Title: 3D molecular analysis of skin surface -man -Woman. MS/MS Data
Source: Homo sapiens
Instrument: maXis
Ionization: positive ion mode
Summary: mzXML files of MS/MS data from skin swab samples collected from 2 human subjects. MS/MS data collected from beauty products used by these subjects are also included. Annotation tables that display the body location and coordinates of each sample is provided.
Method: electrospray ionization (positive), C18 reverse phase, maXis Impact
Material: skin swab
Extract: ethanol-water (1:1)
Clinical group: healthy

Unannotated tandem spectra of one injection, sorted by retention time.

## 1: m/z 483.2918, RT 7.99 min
MZ 105.075 height 0.315
MZ 131.975 height 0.208
MZ 171.102 height 0.189
MZ 189.112 height 0.157
MZ 219.067 height 0.220
MZ 227.129 height 0.315
MZ 236.933 height 0.189
MZ 315.173 height 0.258
MZ 323.222 height 0.239
MZ 328.009 height 0.201
MZ 341.237 height 0.340
MZ 402.927 height 0.088
MZ 408.691 height 0.214
MZ 413.149 height 0.214
MZ 437.325 height 0.195
MZ 440.831 height 0.315
MZ 443.276 height 0.189
MZ 444.286 height 0.233
MZ 445.292 height 0.616
MZ 452.303 height 1.000
MZ 452.809 height 0.566
MZ 452.854 height 0.107
MZ 453.536 height 0.101
MZ 460.278 height 0.296
MZ 481.260 height 0.403
MZ 481.313 height 0.365
MZ 481.362 height 0.327

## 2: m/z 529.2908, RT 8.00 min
MZ 128.954 height 1.000
MZ 135.010 height 0.585
MZ 144.881 height 0.755
MZ 150.101 height 0.830
MZ 198.996 height 0.792
MZ 219.143 height 0.717
MZ 323.773 height 0.113
MZ 365.294 height 0.642
MZ 374.010 height 0.207
MZ 378.735 height 0.566
MZ 382.302 height 0.509
MZ 397.278 height 0.962
MZ 434.682 height 0.623
MZ 456.218 height 0.811
MZ 463.292 height 0.660
MZ 463.344 height 0.547
MZ 465.969 height 0.377
MZ 469.364 height 0.792
MZ 478.579 height 0.415
MZ 496.324 height 0.226
MZ 513.386 height 0.509
MZ 525.272 height 0.698
MZ 526.308 height 0.736
MZ 526.376 height 0.528
MZ 526.550 height 0.509
MZ 527.317 height 0.944

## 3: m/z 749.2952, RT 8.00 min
MZ 197.120 height 0.757
MZ 226.953 height 0.429
MZ 228.981 height 0.643
MZ 233.077 height 0.615
MZ 240.095 height 0.615
MZ 275.938 height 0.729
MZ 275.967 height 1.000
MZ 318.911 height 0.486
MZ 352.324 height 0.500
MZ 353.154 height 0.643
MZ 387.158 height 0.800
MZ 388.290 height 0.915
MZ 406.951 height 0.500
MZ 451.212 height 0.629
MZ 462.432 height 0.486
MZ 512.814 height 0.429
MZ 542.398 height 0.643
MZ 543.391 height 0.429
MZ 558.411 height 0.500
MZ 559.719 height 0.643
MZ 568.330 height 0.472
MZ 597.326 height 0.457
MZ 629.458 height 0.672
MZ 633.734 height 0.457
MZ 646.274 height 0.629
MZ 684.070 height 0.514
MZ 684.424 height 0.486
MZ 703.468 height 0.443
MZ 704.815 height 0.457
MZ 732.980 height 0.814
MZ 743.442 height 0.600
MZ 745.502 height 0.472
MZ 746.441 height 0.486
MZ 746.517 height 0.529
MZ 747.300 height 0.443
MZ 747.757 height 0.543

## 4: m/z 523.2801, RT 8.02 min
MZ 135.091 height 0.736
MZ 158.024 height 0.139
MZ 163.097 height 0.556
MZ 199.142 height 0.583
MZ 245.138 height 0.431
MZ 298.345 height 0.556
MZ 299.342 height 0.792
MZ 299.834 height 0.306
MZ 337.724 height 0.597
MZ 353.277 height 0.389
MZ 381.293 height 0.652
MZ 396.763 height 0.666
MZ 397.200 height 0.306
MZ 429.499 height 0.347
MZ 439.254 height 0.569
MZ 441.367 height 0.111
MZ 460.261 height 0.514
MZ 463.250 height 0.694
MZ 476.210 height 0.472
MZ 483.241 height 0.583
MZ 484.208 height 0.292
MZ 514.180 height 0.431
MZ 521.366 height 0.847
MZ 521.382 height 1.000

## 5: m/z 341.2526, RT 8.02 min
MZ 135.006 height 0.609
MZ 136.008 height 0.701
MZ 267.280 height 1.000
MZ 286.280 height 0.517
MZ 301.221 height 0.253
MZ 339.174 height 0.402
MZ 339.244 height 0.356
MZ 339.271 height 0.701
MZ 339.302 height 0.391

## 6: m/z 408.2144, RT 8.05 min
MZ 94.949 height 0.111
MZ 111.122 height 0.352
MZ 135.003 height 0.741
MZ 174.079 height 0.741
MZ 221.142 height 0.648
MZ 238.909 height 0.519
MZ 270.982 height 0.741
MZ 271.080 height 0.704
MZ 331.387 height 0.111
MZ 337.845 height 0.519
MZ 341.237 height 1.000
MZ 371.159 height 0.555
MZ 383.209 height 0.426
MZ 387.260 height 0.685
MZ 387.778 height 0.963
MZ 389.287 height 0.704
MZ 391.288 height 0.889
MZ 393.385 height 0.704
MZ 397.758 height 0.500
MZ 405.260 height 0.741
MZ 406.305 height 0.722
MZ 406.337 height 0.778

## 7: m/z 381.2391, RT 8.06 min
MZ 103.019 height 0.722
MZ 117.006 height 0.593
MZ 133.013 height 0.518
MZ 135.005 height 0.648
MZ 175.010 height 0.722
MZ 245.035 height 1.000
MZ 263.830 height 0.759
MZ 281.326 height 0.518
MZ 310.675 height 0.722
MZ 338.350 height 0.574
MZ 364.291 height 0.833
MZ 365.755 height 0.629
MZ 374.337 height 0.352
MZ 379.340 height 0.537

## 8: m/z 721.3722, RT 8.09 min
MZ 193.237 height 0.281
MZ 226.954 height 0.944
MZ 240.916 height 0.595
MZ 269.893 height 0.348
MZ 278.031 height 0.427
MZ 292.942 height 0.348
MZ 315.015 height 0.315
MZ 316.005 height 0.213
MZ 335.170 height 0.539
MZ 343.222 height 0.371
MZ 365.828 height 0.292
MZ 381.285 height 0.393
MZ 382.300 height 0.337
MZ 406.964 height 0.461
MZ 450.991 height 0.483
MZ 476.498 height 0.348
MZ 483.206 height 0.360
MZ 509.418 height 0.494
MZ 511.720 height 0.404
MZ 518.273 height 0.427
MZ 518.953 height 0.753
MZ 587.129 height 0.292
MZ 626.926 height 0.281
MZ 650.177 height 0.438
MZ 654.747 height 0.506
MZ 655.190 height 0.326
MZ 655.399 height 0.393
MZ 695.465 height 0.584
MZ 698.434 height 0.449
MZ 712.859 height 1.000
MZ 717.793 height 0.404
MZ 719.511 height 0.404
MZ 719.545 height 0.371

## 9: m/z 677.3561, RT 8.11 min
MZ 135.003 height 0.600
MZ 213.111 height 0.508
MZ 256.967 height 0.554
MZ 315.007 height 0.677
MZ 319.217 height 0.523
MZ 356.020 height 0.600
MZ 358.232 height 0.554
MZ 375.855 height 0.569
MZ 381.295 height 0.539
MZ 405.119 height 0.508
MZ 406.954 height 0.800
MZ 407.948 height 0.477
MZ 441.250 height 0.492
MZ 451.381 height 0.539
MZ 472.920 height 0.631
MZ 474.946 height 0.554
MZ 476.944 height 0.462
MZ 488.350 height 0.539
MZ 490.913 height 0.539
MZ 494.924 height 0.339
MZ 500.683 height 0.693
MZ 509.251 height 0.662
MZ 509.552 height 0.523
MZ 578.657 height 0.539
MZ 582.700 height 1.000
MZ 586.573 height 0.600
MZ 611.234 height 0.369
MZ 617.463 height 0.477
MZ 633.413 height 0.508
MZ 656.110 height 0.892
MZ 664.235 height 0.693
MZ 667.167 height 0.323
MZ 673.452 height 0.477
MZ 674.465 height 0.416
MZ 675.401 height 0.416
MZ 675.486 height 0.677

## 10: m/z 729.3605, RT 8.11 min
MZ 102.094 height 0.133
MZ 135.010 height 0.156
MZ 305.818 height 0.143
MZ 313.332 height 0.114
MZ 315.103 height 0.096
MZ 358.997 height 0.111
MZ 403.115 height 0.093
MZ 422.222 height 0.085
MZ 430.915 height 0.098
MZ 457.158 height 0.096
MZ 474.943 height 0.077
MZ 480.261 height 0.101
MZ 481.252 height 0.090
MZ 506.824 height 0.106
MZ 525.906 height 0.106
MZ 535.773 height 0.109
MZ 567.458 height 0.077
MZ 570.848 height 0.125
MZ 587.523 height 0.082
MZ 642.496 height 0.109
MZ 661.485 height 1.000
MZ 662.491 height 0.316
MZ 663.025 height 0.096
MZ 663.491 height 0.156
MZ 664.480 height 0.077
MZ 698.869 height 0.090
MZ 718.101 height 0.122
MZ 725.613 height 0.135
MZ 727.419 height 0.090
MZ 727.459 height 0.218
MZ 727.557 height 0.077
MZ 727.667 height 0.088
MZ 727.791 height 0.082

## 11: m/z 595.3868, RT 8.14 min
MZ 87.082 height 0.318
MZ 127.041 height 0.230
MZ 127.146 height 0.333
MZ 133.086 height 1.000
MZ 167.184 height 0.326
MZ 177.110 height 0.715
MZ 179.128 height 0.508
MZ 221.145 height 0.333
MZ 223.153 height 0.318
MZ 248.066 height 0.286
MZ 265.173 height 0.460
MZ 269.278 height 0.302
MZ 270.291 height 0.302
MZ 293.947 height 0.421
MZ 304.977 height 0.381
MZ 309.196 height 0.309
MZ 311.268 height 0.294
MZ 313.310 height 0.421
MZ 314.309 height 0.270
MZ 357.333 height 0.246
MZ 371.230 height 0.532
MZ 372.223 height 0.286
MZ 389.782 height 0.278
MZ 406.963 height 0.437
MZ 438.900 height 0.278
MZ 443.259 height 0.326
MZ 445.394 height 0.278
MZ 450.325 height 0.302
MZ 450.849 height 0.270
MZ 463.409 height 0.270
MZ 503.283 height 0.270
MZ 505.795 height 0.309
MZ 552.961 height 0.278
MZ 575.226 height 0.294
MZ 593.408 height 0.302
MZ 595.380 height 0.857

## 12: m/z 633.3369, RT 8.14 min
MZ 128.957 height 0.782
MZ 206.991 height 0.600
MZ 232.006 height 0.636
MZ 233.028 height 0.764
MZ 303.751 height 0.509
MZ 308.944 height 0.691
MZ 309.995 height 0.600
MZ 311.184 height 0.891
MZ 354.262 height 0.691
MZ 358.032 height 0.982
MZ 362.916 height 0.509
MZ 381.331 height 0.436
MZ 392.340 height 0.655
MZ 413.922 height 0.691
MZ 425.882 height 0.473
MZ 426.001 height 0.436
MZ 429.986 height 0.455
MZ 430.899 height 0.600
MZ 503.903 height 0.691
MZ 550.358 height 0.400
MZ 567.254 height 0.655
MZ 568.023 height 0.800
MZ 596.972 height 0.600
MZ 598.714 height 0.582
MZ 601.458 height 0.509
MZ 612.046 height 0.636
MZ 612.386 height 0.873
MZ 612.711 height 0.600
MZ 613.139 height 0.400
MZ 615.053 height 0.836
MZ 617.226 height 0.436
MZ 626.167 height 0.563
MZ 629.438 height 0.800
MZ 629.533 height 0.582
MZ 631.343 height 0.582
MZ 631.467 height 1.000

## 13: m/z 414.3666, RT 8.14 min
MZ 202.142 height 0.373
MZ 264.933 height 0.288
MZ 271.048 height 0.237
MZ 288.984 height 0.246
MZ 318.929 height 0.051
MZ 355.285 height 0.271
MZ 366.406 height 0.288
MZ 368.038 height 0.263
MZ 371.165 height 0.381
MZ 388.212 height 0.051
MZ 396.417 height 1.000
MZ 399.316 height 0.339
MZ 412.298 height 0.373
MZ 412.462 height 0.271

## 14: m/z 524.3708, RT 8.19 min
MZ 91.979 height 0.289
MZ 102.072 height 0.196
MZ 117.092 height 0.191
MZ 129.070 height 0.250
MZ 133.086 height 0.431
MZ 138.149 height 0.221
MZ 141.162 height 0.167
MZ 158.963 height 0.191
MZ 177.112 height 0.348
MZ 184.894 height 0.172
MZ 217.799 height 0.225
MZ 218.102 height 0.152
MZ 265.176 height 0.196
MZ 283.175 height 0.446
MZ 284.190 height 0.216
MZ 307.917 height 0.186
MZ 313.305 height 0.196
MZ 314.305 height 0.152
MZ 315.223 height 0.142
MZ 315.389 height 0.186
MZ 357.321 height 0.142
MZ 376.867 height 0.206
MZ 386.982 height 0.137
MZ 454.015 height 0.132
MZ 460.816 height 0.127
MZ 502.845 height 0.206
MZ 506.269 height 0.186
MZ 506.569 height 0.137
MZ 507.317 height 0.206
MZ 507.422 height 1.000
MZ 508.430 height 0.539
MZ 508.824 height 0.235
MZ 509.419 height 0.338
MZ 521.320 height 0.216
MZ 522.367 height 0.142
MZ 522.593 height 0.172

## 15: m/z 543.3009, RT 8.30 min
MZ 135.005 height 0.657
MZ 184.883 height 0.719
MZ 196.966 height 0.594
MZ 270.978 height 1.000
MZ 338.943 height 0.422
MZ 352.892 height 0.422
MZ 364.880 height 0.219
MZ 379.161 height 0.688
MZ 428.860 height 0.578
MZ 429.190 height 0.609
MZ 432.896 height 0.719
MZ 442.752 height 0.141
MZ 456.958 height 0.344
MZ 458.951 height 0.344
MZ 463.327 height 0.625
MZ 486.237 height 0.484
MZ 502.279 height 0.688
MZ 509.651 height 0.781
MZ 524.005 height 0.672
MZ 530.333 height 0.203
MZ 532.903 height 0.469
MZ 540.287 height 0.484
MZ 540.352 height 0.703
MZ 541.222 height 0.719
MZ 541.338 height 0.547
MZ 543.295 height 0.563

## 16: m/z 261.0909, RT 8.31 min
MZ 150.011 height 0.917
MZ 160.069 height 0.750
MZ 259.103 height 0.792
MZ 261.089 height 1.000

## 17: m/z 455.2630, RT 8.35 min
MZ 150.985 height 0.867
MZ 304.974 height 0.733
MZ 313.304 height 0.711
MZ 317.010 height 0.711
MZ 389.967 height 0.911
MZ 392.120 height 0.756
MZ 414.287 height 1.000
MZ 439.375 height 0.489
MZ 450.983 height 0.533
MZ 453.215 height 0.978
MZ 453.732 height 0.511
MZ 455.263 height 1.000

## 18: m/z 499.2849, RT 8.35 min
MZ 133.082 height 0.416
MZ 134.064 height 0.478
MZ 143.005 height 0.345
MZ 189.140 height 0.469
MZ 195.114 height 0.398
MZ 201.150 height 0.345
MZ 226.954 height 1.000
MZ 252.914 height 0.292
MZ 273.060 height 0.434
MZ 294.941 height 0.336
MZ 333.191 height 0.266
MZ 364.937 height 0.319
MZ 366.277 height 0.504
MZ 366.906 height 0.354
MZ 377.107 height 0.328
MZ 393.189 height 0.354
MZ 434.845 height 0.248
MZ 450.993 height 0.257
MZ 453.952 height 0.274
MZ 457.214 height 0.496
MZ 461.231 height 0.319
MZ 461.385 height 0.115
MZ 463.285 height 0.398
MZ 469.223 height 0.336
MZ 495.838 height 0.416
MZ 496.240 height 0.354
MZ 496.809 height 0.177
MZ 497.341 height 0.336
MZ 499.278 height 0.230

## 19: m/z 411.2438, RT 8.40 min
MZ 164.932 height 0.500
MZ 215.891 height 0.577
MZ 217.097 height 0.808
MZ 274.050 height 0.635
MZ 301.183 height 0.481
MZ 308.192 height 0.692
MZ 327.252 height 0.558
MZ 349.312 height 0.808
MZ 350.283 height 1.000
MZ 353.281 height 0.904
MZ 366.371 height 0.770
MZ 371.174 height 0.712
MZ 372.164 height 0.904
MZ 391.331 height 0.654
MZ 394.400 height 0.635
MZ 409.274 height 0.846
MZ 409.339 height 0.577

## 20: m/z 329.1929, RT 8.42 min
MZ 149.064 height 0.437
MZ 172.131 height 0.634
MZ 217.010 height 0.662
MZ 245.188 height 0.577
MZ 263.154 height 0.634
MZ 268.260 height 0.211
MZ 268.292 height 0.592
MZ 269.284 height 0.704
MZ 286.277 height 1.000
MZ 287.283 height 0.465
MZ 289.153 height 0.563
MZ 311.907 height 0.634

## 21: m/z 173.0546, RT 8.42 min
MZ 132.071 height 0.830
MZ 148.950 height 1.000

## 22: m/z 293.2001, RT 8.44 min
MZ 139.926 height 0.125
MZ 140.112 height 0.158
MZ 157.917 height 0.119
MZ 158.966 height 0.052
MZ 160.135 height 1.000
MZ 160.200 height 0.027
MZ 161.140 height 0.264
MZ 226.953 height 0.088
MZ 251.952 height 0.122
MZ 260.787 height 0.097
MZ 273.223 height 0.125
MZ 274.223 height 0.155
MZ 275.218 height 0.046
MZ 291.215 height 0.155

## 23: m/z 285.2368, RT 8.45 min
MZ 104.118 height 0.755
MZ 135.116 height 0.830
MZ 149.137 height 0.396
MZ 189.167 height 1.000
MZ 195.175 height 0.868
MZ 215.196 height 0.604
MZ 216.931 height 0.377
MZ 220.947 height 0.491
MZ 243.133 height 0.660
MZ 283.148 height 0.679
MZ 283.194 height 0.528
MZ 285.241 height 0.717

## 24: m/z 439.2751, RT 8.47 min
MZ 115.023 height 0.778
MZ 134.996 height 0.760
MZ 142.031 height 0.111
MZ 187.155 height 0.686
MZ 226.953 height 0.259
MZ 271.159 height 0.686
MZ 273.049 height 0.852
MZ 274.083 height 0.278
MZ 277.079 height 0.760
MZ 314.019 height 0.704
MZ 315.007 height 0.519
MZ 371.179 height 0.741
MZ 373.267 height 0.686
MZ 381.284 height 0.630
MZ 383.311 height 0.630
MZ 395.128 height 0.741
MZ 399.256 height 1.000
MZ 425.483 height 0.648
MZ 437.087 height 0.241
MZ 437.236 height 0.722

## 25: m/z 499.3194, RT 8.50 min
MZ 106.956 height 0.581
MZ 110.891 height 0.758
MZ 140.074 height 0.516
MZ 184.891 height 0.532
MZ 203.141 height 0.516
MZ 226.949 height 0.564
MZ 268.801 height 0.468
MZ 294.302 height 0.516
MZ 294.947 height 1.000
MZ 341.236 height 0.548
MZ 357.798 height 0.935
MZ 362.919 height 0.935
MZ 366.950 height 0.613
MZ 370.910 height 0.613
MZ 388.435 height 0.823
MZ 412.857 height 0.791
MZ 415.303 height 0.791
MZ 416.171 height 0.564
MZ 429.981 height 0.645
MZ 430.919 height 0.984
MZ 437.940 height 0.403
MZ 450.890 height 0.677
MZ 458.950 height 0.436
MZ 462.547 height 0.581
MZ 463.755 height 0.581
MZ 467.396 height 0.709
MZ 467.891 height 0.387
MZ 496.182 height 0.661
MZ 496.262 height 0.791
MZ 496.373 height 0.661
MZ 497.042 height 0.403
MZ 497.193 height 0.419
MZ 497.227 height 0.645
MZ 497.308 height 0.871
MZ 497.384 height 0.677
MZ 497.788 height 0.613

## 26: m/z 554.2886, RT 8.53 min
MZ 135.003 height 0.402
MZ 156.987 height 0.546
MZ 199.131 height 0.454
MZ 216.925 height 0.361
MZ 226.950 height 0.402
MZ 244.932 height 0.443
MZ 283.254 height 0.361
MZ 295.084 height 0.392
MZ 311.850 height 0.350
MZ 348.903 height 0.464
MZ 354.003 height 0.433
MZ 406.020 height 0.278
MZ 417.931 height 0.340
MZ 420.894 height 0.412
MZ 433.061 height 0.350
MZ 439.917 height 0.371
MZ 440.004 height 0.422
MZ 446.885 height 0.330
MZ 459.953 height 0.433
MZ 470.827 height 0.443
MZ 485.359 height 0.505
MZ 517.370 height 0.350
MZ 524.346 height 0.412
MZ 524.392 height 0.309
MZ 533.619 height 0.381
MZ 543.407 height 0.454
MZ 543.877 height 0.484
MZ 550.629 height 0.567
MZ 551.216 height 0.412
MZ 551.365 height 0.763
MZ 551.624 height 0.804
MZ 552.351 height 1.000
MZ 552.384 height 0.474
MZ 552.637 height 0.701

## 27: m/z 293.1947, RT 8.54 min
MZ 79.101 height 0.116
MZ 96.032 height 0.124
MZ 101.047 height 0.219
MZ 142.121 height 0.207
MZ 143.126 height 0.227
MZ 158.961 height 0.219
MZ 160.134 height 1.000
MZ 161.138 height 0.167
MZ 161.156 height 0.179
MZ 193.812 height 0.024
MZ 195.110 height 0.143
MZ 202.025 height 0.151
MZ 273.010 height 0.108
MZ 273.221 height 0.124
MZ 274.224 height 0.215
MZ 278.980 height 0.024

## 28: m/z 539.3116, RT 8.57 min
MZ 79.004 height 0.195
MZ 129.987 height 0.467
MZ 135.007 height 0.351
MZ 197.142 height 0.636
MZ 200.958 height 0.662
MZ 265.973 height 0.558
MZ 266.964 height 0.376
MZ 270.975 height 0.454
MZ 275.003 height 0.428
MZ 275.805 height 0.753
MZ 305.101 height 0.325
MZ 311.906 height 0.415
MZ 318.232 height 0.442
MZ 329.231 height 0.558
MZ 338.957 height 0.351
MZ 340.395 height 0.403
MZ 362.932 height 0.597
MZ 390.383 height 0.545
MZ 393.333 height 0.390
MZ 404.910 height 0.415
MZ 413.338 height 0.532
MZ 429.280 height 0.454
MZ 462.478 height 0.415
MZ 465.724 height 0.403
MZ 480.522 height 0.234
MZ 485.083 height 0.415
MZ 519.450 height 0.403
MZ 536.353 height 0.519
MZ 536.800 height 0.169
MZ 537.330 height 1.000
MZ 537.372 height 0.390
MZ 537.418 height 0.493

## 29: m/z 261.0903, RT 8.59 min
MZ 139.977 height 0.522
MZ 217.890 height 0.386
MZ 259.076 height 1.000

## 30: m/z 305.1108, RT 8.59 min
MZ 99.098 height 0.925
MZ 231.070 height 0.775
MZ 238.006 height 0.150
MZ 303.101 height 1.000
